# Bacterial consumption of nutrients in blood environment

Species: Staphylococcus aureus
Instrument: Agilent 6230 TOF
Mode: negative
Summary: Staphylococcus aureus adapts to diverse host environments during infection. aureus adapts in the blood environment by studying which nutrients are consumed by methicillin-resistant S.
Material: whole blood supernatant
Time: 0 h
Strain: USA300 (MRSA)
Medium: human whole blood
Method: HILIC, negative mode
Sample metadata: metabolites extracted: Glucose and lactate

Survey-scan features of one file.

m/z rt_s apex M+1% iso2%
111.007 71 6.9e4 - -
320.062 71 5.7e4 - -
170.947 71 4.9e4 - -
89.023 72 7.7e6 4 -
135.028 72 7.5e5 - -
103.003 72 6.5e5 4 -
117.019 72 4.9e5 5 -
205.020 72 4.0e5 - -
59.014 72 1.5e5 - -
180.990 72 6.6e4 - -
124.999 73 5.9e6 4 35
140.995 73 9.8e5 4 37
87.008 73 5.5e5 4 -
199.803 73 2.2e5 - -
136.885 73 1.6e5 - -
177.037 73 1.4e5 - -
228.989 73 1.4e5 - -
279.035 73 6.5e4 - -
146.981 73 6.2e4 - -
105.018 74 9.4e5 4 -
175.023 74 7.9e5 8 -
211.002 74 3.4e5 - -
309.045 74 3.1e5 13 -
351.058 74 5.1e4 - -
325.043 74 4.7e4 - -
96.968 74 4.6e4 - -
119.034 75 3.0e5 7 -
231.032 76 1.2e5 - -
405.028 76 1.1e5 - -
201.056 76 1.0e5 - -
289.035 76 8.6e4 - -
179.054 77 5.4e5 - -
149.008 77 2.5e5 7 3
416.130 77 1.7e5 - -
136.030 77 5.5e4 - -
187.040 78 1.9e7 8 2
186.043 78 5.4e6 - -
207.046 78 4.9e5 - -
504.242 78 4.1e5 23 6
503.245 78 1.9e5 - -
1108.044 78 1.6e5 27 6
206.050 78 1.3e5 - -
299.079 79 4.8e4 - -
137.023 80 6.3e4 - -
249.056 80 5.6e4 - -
273.043 80 4.9e4 - -
163.022 80 4.2e4 - -
203.034 81 2.8e5 - -
217.049 81 1.6e5 - -
311.067 81 8.1e4 18 24
202.040 81 7.5e4 - -
218.064 81 5.1e4 - -
216.053 81 4.8e4 - -
277.094 82 4.3e5 16 -
279.086 82 1.8e5 15 -
376.162 82 1.4e5 - -
370.160 82 1.2e5 20 -
241.117 82 1.2e5 - -
377.159 82 5.2e4 - -
174.037 82 5.2e4 - -
209.033 82 4.2e4 - -
178.838 83 1.1e5 - -
149.041 83 1.1e5 - -
356.145 83 1.1e5 22 -
234.058 83 1.0e5 - -
469.228 83 6.5e4 27 -
378.158 83 6.2e4 - -
173.987 83 5.8e4 - -
259.075 83 5.2e4 - -
242.027 83 5.2e4 - -
180.836 83 4.9e4 - -
197.806 84 9.7e5 - -
263.079 84 8.0e5 13 37
195.809 84 7.3e5 - -
134.878 84 5.9e5 - -
199.803 84 5.1e5 3 23
136.860 84 2.3e5 - -
202.092 84 1.6e5 - -
155.010 84 1.4e5 6 36
176.838 84 1.2e5 - -
295.052 84 1.1e5 - -
362.146 84 1.0e5 - -
455.213 84 6.5e4 - -
372.106 84 4.7e4 - -
193.813 84 4.6e4 - -
955.972 85 1.2e6 22 38
200.096 85 2.2e5 - -
174.837 85 1.6e5 - -
81.977 85 1.3e5 - -
281.037 85 7.9e4 - -
92.927 85 7.8e4 - -
94.924 85 5.6e4 - -
70.945 85 4.8e4 - -
348.132 86 1.2e5 - -
350.127 86 5.0e4 - -
83.975 87 4.6e4 - -
170.831 89 2.9e6 - -
172.830 89 2.4e6 - -
168.835 89 1.9e6 - -
174.828 89 1.1e6 - -
